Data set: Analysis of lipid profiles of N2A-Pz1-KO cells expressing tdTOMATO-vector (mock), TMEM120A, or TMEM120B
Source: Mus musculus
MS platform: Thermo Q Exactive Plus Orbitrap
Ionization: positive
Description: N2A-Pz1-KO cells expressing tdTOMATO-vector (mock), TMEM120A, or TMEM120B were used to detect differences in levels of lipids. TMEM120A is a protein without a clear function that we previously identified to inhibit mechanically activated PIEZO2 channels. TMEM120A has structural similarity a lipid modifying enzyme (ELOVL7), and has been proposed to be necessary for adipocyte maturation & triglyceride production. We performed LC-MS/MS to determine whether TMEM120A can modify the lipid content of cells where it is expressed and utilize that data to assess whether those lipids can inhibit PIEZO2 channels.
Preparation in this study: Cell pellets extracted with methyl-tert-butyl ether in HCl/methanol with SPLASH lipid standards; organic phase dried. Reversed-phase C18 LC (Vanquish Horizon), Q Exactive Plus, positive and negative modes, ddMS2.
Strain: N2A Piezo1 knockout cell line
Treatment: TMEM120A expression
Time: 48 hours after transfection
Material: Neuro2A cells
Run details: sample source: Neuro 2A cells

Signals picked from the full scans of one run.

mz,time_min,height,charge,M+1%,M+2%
583.5081,15.30,5.6e5,1,42,12
922.7239,15.30,3.1e5,-,-,-
675.5889,15.30,2.2e5,-,-,-
866.7798,15.30,1.7e5,-,-,-
716.6543,15.30,1.5e5,1,57,-
730.7182,15.30,1.2e5,-,-,-
678.6388,15.30,9.3e4,-,-,-
744.7345,15.30,8.1e4,-,-,-
600.5350,15.30,7.9e4,-,-,-
780.7065,15.30,7.6e4,-,-,-
710.7008,15.30,7.3e4,-,-,-
613.6036,15.31,3.0e5,-,-,-
660.5918,15.31,2.9e5,-,-,-
620.5609,15.31,1.7e5,1,43,-
840.7640,15.31,1.5e5,-,-,-
367.3355,15.31,1.2e5,-,-,-
756.7078,15.31,1.2e5,-,-,-
630.5662,15.32,2.7e5,-,-,-
969.8350,15.32,1.2e5,1,56,-
690.6079,15.32,8.2e4,-,-,-
633.5643,15.33,3.2e5,-,-,-
743.7310,15.33,2.8e5,-,-,-
637.5160,15.33,1.4e5,-,-,-
703.6420,15.33,1.4e5,-,-,-
729.7153,15.34,4.0e5,-,-,-
952.7725,15.34,1.4e5,1,66,-
698.7011,15.34,1.1e5,-,-,-
755.7307,15.34,1.1e5,-,-,-
667.6226,15.34,8.1e4,-,-,-
701.6046,15.35,2.8e5,-,-,-
672.6391,15.35,2.4e5,-,-,-
634.5822,15.35,2.3e5,-,-,-
689.6045,15.35,1.4e5,-,-,-
867.7830,15.35,1.1e5,-,-,-
676.5924,15.35,1.0e5,-,-,-
851.7155,15.35,9.9e4,-,-,-
707.6667,15.35,9.6e4,-,-,-
684.6129,15.36,3.7e5,-,-,-
642.6123,15.36,1.7e5,-,-,-
892.7956,15.36,8.7e4,-,-,-
